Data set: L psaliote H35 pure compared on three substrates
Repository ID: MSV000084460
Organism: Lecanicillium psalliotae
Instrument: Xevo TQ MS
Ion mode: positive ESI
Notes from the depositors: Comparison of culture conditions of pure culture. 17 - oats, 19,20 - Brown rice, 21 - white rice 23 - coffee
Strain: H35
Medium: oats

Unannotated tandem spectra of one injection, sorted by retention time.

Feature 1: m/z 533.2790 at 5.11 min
{"peaks": [[140.071,100],[328.159,27],[378.207,88],[379.211,20],[396.218,20],[420.219,29],[437.243,18],[438.229,22],[439.252,21],[448.215,21],[465.235,17],[465.277,24],[495.164,17],[516.276,32]]}

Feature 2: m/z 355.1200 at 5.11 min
{"peaks": [[79.056,25],[81.071,27],[109.099,36],[123.118,24],[222.094,35],[241.059,34],[254.865,30],[263.239,27],[267.003,39],[283.267,77],[286.143,35],[286.204,81],[340.310,35],[340.324,100]]}

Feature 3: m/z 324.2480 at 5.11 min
{"peaks": [[153.067,37],[213.895,25],[215.025,50],[226.013,22],[233.036,53],[266.998,34],[268.980,80],[282.052,23],[282.320,34],[285.100,85],[298.315,51],[307.202,22],[309.115,23],[310.306,100]]}

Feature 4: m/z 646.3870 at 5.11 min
{"peaks": [[130.064,36],[165.124,49],[180.110,45],[194.125,35],[426.257,35],[502.314,35],[575.209,48],[603.239,33],[605.223,44],[627.473,36],[629.368,56],[631.371,47],[644.419,60],[646.393,100]]}

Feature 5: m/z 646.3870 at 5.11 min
{"peaks": [[144.102,69],[230.122,87],[349.139,67],[369.123,83],[394.181,67],[424.272,89],[481.178,93],[515.246,67],[528.362,82],[573.273,100],[606.217,69],[613.416,72],[615.369,72],[630.356,92]]}

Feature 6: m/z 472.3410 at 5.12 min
{"peaks": [[236.151,79],[237.153,10],[454.355,100],[455.357,32],[456.359,5]]}

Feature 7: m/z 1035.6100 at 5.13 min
{"peaks": [[1033.553,100]]}

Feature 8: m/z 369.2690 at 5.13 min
{"peaks": [[116.108,30],[123.116,15],[283.262,57],[284.269,11],[316.210,68],[317.217,14],[327.075,8],[328.147,5],[330.122,6],[332.141,7],[340.321,100],[341.325,27],[355.075,5],[366.336,6]]}

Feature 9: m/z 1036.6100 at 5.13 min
{"peaks": [[184.074,13],[502.329,14],[520.340,100],[1034.543,37]]}

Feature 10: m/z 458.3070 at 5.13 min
{"peaks": [[148.095,29],[158.081,23],[194.101,77],[195.108,25],[335.168,59],[337.275,52],[338.277,39],[364.278,24],[365.288,100],[366.289,25],[439.215,19],[439.326,18],[440.159,22],[458.309,34]]}

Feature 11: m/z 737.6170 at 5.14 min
{"peaks": [[84.083,37],[116.105,100],[157.103,21],[253.193,73],[304.156,37],[340.310,39],[340.328,43],[341.307,21],[366.339,25],[425.180,20],[474.381,31],[506.442,51],[579.309,28],[600.251,22]]}

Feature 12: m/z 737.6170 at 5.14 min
{"peaks": [[84.083,28],[116.106,54],[142.123,26],[159.105,28],[253.195,93],[254.204,25],[271.210,34],[338.066,30],[340.321,100],[425.191,38],[521.345,41],[579.315,47],[676.457,25],[735.502,41]]}
